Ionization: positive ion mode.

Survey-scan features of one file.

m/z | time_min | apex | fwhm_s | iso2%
358.255 | 16.91 | 1.3e1 | 5 | -
136.025 | 16.91 | 1.3e1 | 4 | -
634.628 | 16.92 | 5.2e1 | 12 | -
414.275 | 16.92 | 4.5e1 | 3 | -
664.678 | 16.92 | 4.2e1 | 13 | -
565.541 | 16.92 | 3.4e1 | 4 | -
581.584 | 16.92 | 3.4e1 | 6 | -
217.110 | 16.92 | 3.0e1 | 7 | -
518.468 | 16.92 | 1.9e1 | 4 | -
733.563 | 16.92 | 1.9e1 | 4 | -
487.378 | 16.93 | 3.5e1 | 4 | -
575.535 | 16.93 | 2.7e1 | 4 | -
507.467 | 16.93 | 1.7e1 | 10 | -
597.527 | 16.93 | 1.6e1 | 6 | -
653.577 | 16.93 | 1.3e1 | 4 | -
590.569 | 16.94 | 4.7e1 | 12 | -
604.591 | 16.94 | 4.3e1 | 4 | -
522.499 | 16.94 | 4.1e1 | 8 | -
574.541 | 16.94 | 3.3e1 | 7 | -
603.553 | 16.94 | 3.0e1 | 6 | -
614.557 | 16.94 | 3.0e1 | 4 | -
597.623 | 16.94 | 2.3e1 | 5 | -
533.497 | 16.94 | 1.8e1 | 4 | -
606.603 | 16.95 | 5.7e1 | 10 | -
642.592 | 16.95 | 3.4e1 | 3 | -
146.987 | 16.95 | 2.8e1 | 5 | -
663.660 | 16.95 | 2.5e1 | 3 | -
647.629 | 16.95 | 2.2e1 | 3 | -
637.655 | 16.95 | 2.1e1 | 4 | -
359.239 | 16.95 | 2.0e1 | 6 | -
541.555 | 16.95 | 1.7e1 | 3 | -
556.597 | 16.95 | 1.5e1 | 4 | -
726.705 | 16.95 | 1.5e1 | 5 | -
763.559 | 16.95 | 1.4e1 | 3 | -
607.589 | 16.95 | 3.3e1 | 5 | -
567.575 | 16.95 | 3.3e1 | 2 | -
656.618 | 16.95 | 3.1e1 | 10 | -
313.247 | 16.95 | 2.7e1 | 3 | -
556.583 | 16.95 | 2.7e1 | 5 | -
635.641 | 16.95 | 2.5e1 | 5 | -
521.479 | 16.95 | 2.0e1 | 5 | -
550.541 | 16.96 | 4.8e1 | 6 | -
650.668 | 16.96 | 4.6e1 | 3 | -
616.594 | 16.96 | 3.7e1 | 4 | -
524.525 | 16.96 | 3.6e1 | 3 | -
624.645 | 16.96 | 3.4e1 | 5 | -
617.574 | 16.96 | 2.9e1 | 6 | -
542.569 | 16.96 | 1.8e1 | 5 | -
552.548 | 16.97 | 4.8e1 | 2 | -
551.524 | 16.97 | 3.3e1 | 4 | -
607.608 | 16.97 | 3.0e1 | 6 | -
690.682 | 16.97 | 2.6e1 | 3 | -
669.609 | 16.97 | 1.8e1 | 3 | -
574.533 | 16.98 | 3.5e1 | 4 | -
674.658 | 16.98 | 3.2e1 | 3 | -
656.606 | 16.98 | 2.9e1 | 4 | -
534.497 | 16.98 | 2.7e1 | 3 | -
703.552 | 16.98 | 1.9e1 | 3 | -
554.572 | 16.99 | 3.4e1 | 4 | -
571.488 | 17.00 | 2.4e1 | 6 | -
392.298 | 17.00 | 2.1e1 | 5 | -
211.173 | 17.01 | 2.7e1 | 2 | -
951.592 | 17.01 | 1.6e1 | 4 | -
639.559 | 17.01 | 1.3e1 | 4 | -
360.329 | 17.01 | 4.7e1 | 4 | -
445.322 | 17.01 | 3.0e1 | 5 | -
600.548 | 17.01 | 2.9e1 | 7 | -
685.454 | 17.01 | 2.8e1 | 7 | -
336.316 | 17.01 | 1.9e1 | 7 | -
634.634 | 17.02 | 5.6e1 | 6 | -
576.558 | 17.02 | 5.3e1 | 8 | -
401.291 | 17.02 | 3.6e1 | 3 | -
547.503 | 17.02 | 3.1e1 | 3 | -
537.512 | 17.02 | 3.0e1 | 5 | -
597.615 | 17.02 | 2.8e1 | 3 | -
540.447 | 17.02 | 2.2e1 | 4 | -
686.447 | 17.02 | 1.7e1 | 4 | -
604.579 | 17.03 | 6.1e1 | 4 | -
565.552 | 17.03 | 3.5e1 | 4 | -
587.531 | 17.03 | 3.4e1 | 18 | -
661.664 | 17.03 | 2.8e1 | 3 | -
532.481 | 17.03 | 2.3e1 | 3 | -
693.710 | 17.03 | 2.0e1 | 3 | -
643.601 | 17.03 | 2.0e1 | 8 | -
710.660 | 17.03 | 1.5e1 | 7 | -
477.410 | 17.03 | 1.3e1 | 3 | -
648.643 | 17.04 | 5.8e1 | 9 | -
536.523 | 17.04 | 4.4e1 | 18 | -
658.629 | 17.04 | 4.4e1 | 12 | -
621.609 | 17.04 | 3.8e1 | 5 | -
656.623 | 17.04 | 3.4e1 | 3 | -
553.542 | 17.04 | 3.4e1 | 11 | -
533.489 | 17.04 | 2.6e1 | 5 | -
517.452 | 17.04 | 2.2e1 | 4 | -
596.610 | 17.05 | 6.3e1 | 11 | -
959.577 | 17.05 | 6.2e1 | 6 | -
551.532 | 17.05 | 4.9e1 | 7 | -
602.567 | 17.05 | 4.7e1 | 13 | -
526.535 | 17.05 | 3.9e1 | 23 | -
575.541 | 17.05 | 3.5e1 | 3 | -
770.642 | 17.05 | 2.7e1 | 5 | -
599.527 | 17.05 | 2.6e1 | 5 | -
645.619 | 17.05 | 2.5e1 | 4 | -
513.533 | 17.05 | 1.4e1 | 8 | -
335.285 | 17.05 | 1.4e1 | 9 | -
182.194 | 17.06 | 5.4e1 | 5 | -
429.320 | 17.06 | 4.4e1 | 8 | -
524.520 | 17.06 | 4.1e1 | 4 | -
658.614 | 17.06 | 3.8e1 | 4 | -
597.515 | 17.06 | 2.5e1 | 3 | -
273.171 | 17.06 | 2.4e1 | 8 | -
657.609 | 17.06 | 2.2e1 | 5 | -
411.355 | 17.06 | 1.6e1 | 4 | -
791.574 | 17.06 | 1.3e1 | 6 | -
624.641 | 17.06 | 5.5e1 | 4 | -
664.674 | 17.06 | 4.9e1 | 8 | -
548.524 | 17.06 | 4.4e1 | 4 | -
635.639 | 17.06 | 4.3e1 | 9 | -
510.506 | 17.06 | 4.1e1 | 16 | -
573.514 | 17.06 | 3.9e1 | 6 | -
570.593 | 17.06 | 2.7e1 | 7 | -
545.474 | 17.06 | 2.7e1 | 7 | -
415.307 | 17.06 | 2.2e1 | 3 | -
265.974 | 17.06 | 2.0e1 | 5 | -
124.088 | 17.06 | 2.0e1 | 9 | -
111.020 | 17.06 | 1.5e1 | 21 | -
357.267 | 17.07 | 5.1e1 | 8 | -
607.599 | 17.07 | 4.3e1 | 6 | -
546.501 | 17.07 | 3.7e1 | 5 | -
631.593 | 17.07 | 3.6e1 | 4 | -
603.568 | 17.07 | 3.5e1 | 4 | -
586.529 | 17.07 | 3.2e1 | 5 | -
649.651 | 17.07 | 3.0e1 | 14 | -
670.638 | 17.07 | 2.3e1 | 6 | -
689.682 | 17.07 | 1.7e1 | 9 | -
422.382 | 17.07 | 1.3e1 | 3 | -
413.272 | 17.08 | 5.9e1 | 8 | -
548.516 | 17.08 | 4.8e1 | 5 | -
562.536 | 17.08 | 4.7e1 | 17 | -
401.296 | 17.08 | 4.5e1 | 19 | -
674.669 | 17.08 | 4.2e1 | 5 | -
563.536 | 17.08 | 4.2e1 | 13 | -
508.486 | 17.08 | 3.4e1 | 20 | -
105.957 | 17.08 | 1.4e1 | 7 | -
646.633 | 17.09 | 6.3e1 | 23 | -
550.543 | 17.09 | 6.1e1 | 6 | -
644.617 | 17.09 | 4.2e1 | 8 | -
560.519 | 17.09 | 3.9e1 | 6 | -
217.114 | 17.09 | 2.9e1 | 5 | -
521.483 | 17.09 | 2.6e1 | 5 | -
407.339 | 17.09 | 1.7e1 | 5 | -
575.405 | 17.09 | 1.7e1 | 3 | -
652.654 | 17.10 | 5.0e1 | 3 | -
581.579 | 17.10 | 3.7e1 | 6 | -
561.516 | 17.10 | 3.7e1 | 13 | -
643.592 | 17.10 | 3.5e1 | 6 | -
443.342 | 17.10 | 3.2e1 | 6 | -
558.499 | 17.10 | 2.5e1 | 11 | -
612.646 | 17.10 | 2.4e1 | 4 | -
597.629 | 17.10 | 2.3e1 | 6 | -
368.388 | 17.10 | 2.1e1 | 4 | -
478.446 | 17.10 | 1.8e1 | 5 | -
396.335 | 17.10 | 1.7e1 | 4 | -
331.207 | 17.10 | 1.4e1 | 8 | -
554.570 | 17.11 | 5.3e1 | 15 | -
678.685 | 17.11 | 4.6e1 | 17 | -
553.553 | 17.11 | 3.6e1 | 6 | -
406.339 | 17.11 | 3.2e1 | 11 | -
313.244 | 17.11 | 3.1e1 | 6 | -
573.501 | 17.11 | 3.0e1 | 3 | -
684.648 | 17.11 | 2.9e1 | 4 | -
647.626 | 17.11 | 2.9e1 | 4 | -
584.621 | 17.11 | 2.7e1 | 6 | -
523.498 | 17.11 | 2.6e1 | 5 | -
393.309 | 17.11 | 1.9e1 | 5 | -
392.296 | 17.11 | 1.4e1 | 3 | -
624.649 | 17.12 | 6.0e1 | 9 | -
593.594 | 17.12 | 4.4e1 | 6 | -
621.612 | 17.12 | 4.2e1 | 6 | -
603.560 | 17.12 | 3.7e1 | 3 | -
496.490 | 17.12 | 3.5e1 | 3 | -
519.466 | 17.12 | 2.1e1 | 11 | -
554.454 | 17.12 | 1.9e1 | 5 | -
420.322 | 17.12 | 1.8e1 | 3 | -
591.561 | 17.12 | 4.8e1 | 5 | -
560.513 | 17.12 | 4.6e1 | 9 | -
676.685 | 17.12 | 4.6e1 | 4 | -
616.589 | 17.12 | 4.0e1 | 3 | -
661.659 | 17.12 | 2.6e1 | 3 | -
703.711 | 17.12 | 1.9e1 | 3 | -
503.438 | 17.12 | 1.7e1 | 3 | -
726.704 | 17.12 | 1.4e1 | 4 | -
602.563 | 17.13 | 4.4e1 | 6 | -
686.660 | 17.13 | 4.0e1 | 5 | -
539.535 | 17.13 | 3.1e1 | 12 | -
556.584 | 17.13 | 2.5e1 | 7 | -
517.446 | 17.13 | 1.9e1 | 4 | -
761.588 | 17.13 | 1.3e1 | 6 | -
250.190 | 17.13 | 1.3e1 | 4 | -
614.559 | 17.14 | 4.9e1 | 3 | -
